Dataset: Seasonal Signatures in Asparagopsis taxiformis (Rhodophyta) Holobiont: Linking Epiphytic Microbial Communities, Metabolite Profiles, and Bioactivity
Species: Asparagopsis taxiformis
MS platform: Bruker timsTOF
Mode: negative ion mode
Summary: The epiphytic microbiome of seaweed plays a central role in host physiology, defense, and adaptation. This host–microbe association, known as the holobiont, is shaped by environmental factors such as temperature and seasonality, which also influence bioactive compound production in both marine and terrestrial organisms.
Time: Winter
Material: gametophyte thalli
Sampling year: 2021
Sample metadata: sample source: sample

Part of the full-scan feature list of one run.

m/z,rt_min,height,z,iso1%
565.8682,6.69,4.4e3,-,-
567.8667,6.69,4.3e3,-,-
305.1407,6.69,3.4e3,-,-
483.2607,6.69,2.0e3,-,-
313.2392,6.73,3.3e3,-,-
331.1927,6.75,3.8e3,-,-
437.1567,6.77,2.6e3,-,-
397.2604,6.77,1.7e3,-,-
100.9859,6.77,1.6e3,-,-
529.2583,6.79,3.1e3,-,-
323.1688,6.79,1.9e3,-,-
336.2264,6.79,1.5e3,-,-
293.1970,6.86,2.8e3,-,-
411.2759,6.88,3.9e3,-,-
393.1722,6.88,3.3e3,-,-
523.0975,6.88,2.7e3,-,-
563.0893,6.88,1.9e3,-,-
341.2340,6.88,1.7e3,-,-
315.1976,6.88,1.6e3,-,-
389.1894,6.91,4.1e3,-,-
545.2974,6.91,2.5e3,-,-
305.1977,6.91,2.3e3,-,-
285.2075,6.93,3.1e3,-,-
279.1639,6.93,2.7e3,-,-
373.2029,6.93,2.2e3,-,-
381.2314,6.96,2.7e3,-,-
227.2021,6.96,2.1e3,-,-
357.2076,7.01,3.1e3,-,-
451.1721,7.01,2.9e3,-,-
363.2193,7.01,1.3e3,-,-
639.2421,7.06,4.4e3,-,-
637.2890,7.06,4.1e3,-,-
336.2269,7.06,1.5e3,-,-
659.2706,7.09,2.3e3,-,-
274.1817,7.11,1.7e3,-,-
337.2392,7.11,1.7e3,-,-
661.3806,7.11,1.6e3,-,-
337.1850,7.11,1.5e3,-,-
383.1874,7.14,3.5e3,-,-
407.1879,7.16,3.9e3,-,-
483.2736,7.16,3.5e3,-,-
447.1800,7.16,3.3e3,-,-
537.1129,7.16,1.9e3,-,-
431.1484,7.16,1.8e3,-,-
144.9648,7.16,1.3e3,-,-
326.2711,7.23,4.3e3,-,-
331.2284,7.23,2.8e3,-,-
365.2361,7.23,2.2e3,-,-
443.2071,7.26,2.0e3,-,-
457.3330,7.28,3.3e3,-,-
377.2338,7.28,1.2e3,-,-
465.1882,7.30,2.7e3,-,-
435.2757,7.30,2.1e3,-,-
334.8969,7.30,1.9e3,-,-
294.9042,7.32,2.2e3,-,-
675.3582,7.36,3.5e3,-,-
463.1754,7.39,4.5e3,-,-
397.2035,7.39,2.9e3,-,-
421.2026,7.39,2.3e3,-,-
461.1958,7.39,2.1e3,-,-
397.1590,7.39,1.8e3,-,-
463.2916,7.46,3.4e3,-,-
523.3127,7.46,3.0e3,-,-
653.3019,7.46,2.7e3,-,-
323.2595,7.46,2.0e3,-,-
343.2491,7.48,4.0e3,-,-
477.3585,7.48,1.7e3,-,-
441.3005,7.48,1.5e3,-,-
609.4009,7.50,3.8e3,-,-
657.3863,7.50,2.1e3,-,-
559.2890,7.52,2.5e3,-,-
121.0297,7.52,2.4e3,-,-
301.2179,7.52,2.1e3,-,-
567.3178,7.54,3.9e3,-,-
333.2468,7.54,2.7e3,-,-
333.2205,7.54,2.0e3,-,-
285.1866,7.60,2.2e3,-,-
379.1683,7.63,3.9e3,-,-
377.1704,7.63,3.8e3,-,-
337.2388,7.63,3.8e3,-,-
353.2160,7.63,2.4e3,-,-
419.1520,7.63,1.8e3,-,-
144.9649,7.63,1.5e3,-,-
383.1744,7.63,1.1e3,-,-
401.1503,7.65,3.8e3,-,-
399.1520,7.65,3.7e3,-,-
417.2109,7.65,3.1e3,-,-
379.2484,7.65,2.2e3,-,-
339.2548,7.65,2.0e3,-,-
459.2672,7.67,3.8e3,-,-
459.3121,7.70,4.4e3,-,-
267.2332,7.70,2.3e3,-,-
221.1550,7.74,1.5e3,-,-
317.2126,7.79,2.6e3,-,-
325.2751,7.79,2.3e3,-,-
263.1658,7.81,3.2e3,-,-
461.1321,7.81,2.4e3,-,-
555.1623,7.81,1.8e3,-,-
525.0818,7.81,1.7e3,-,-
299.2594,7.83,3.2e3,-,-
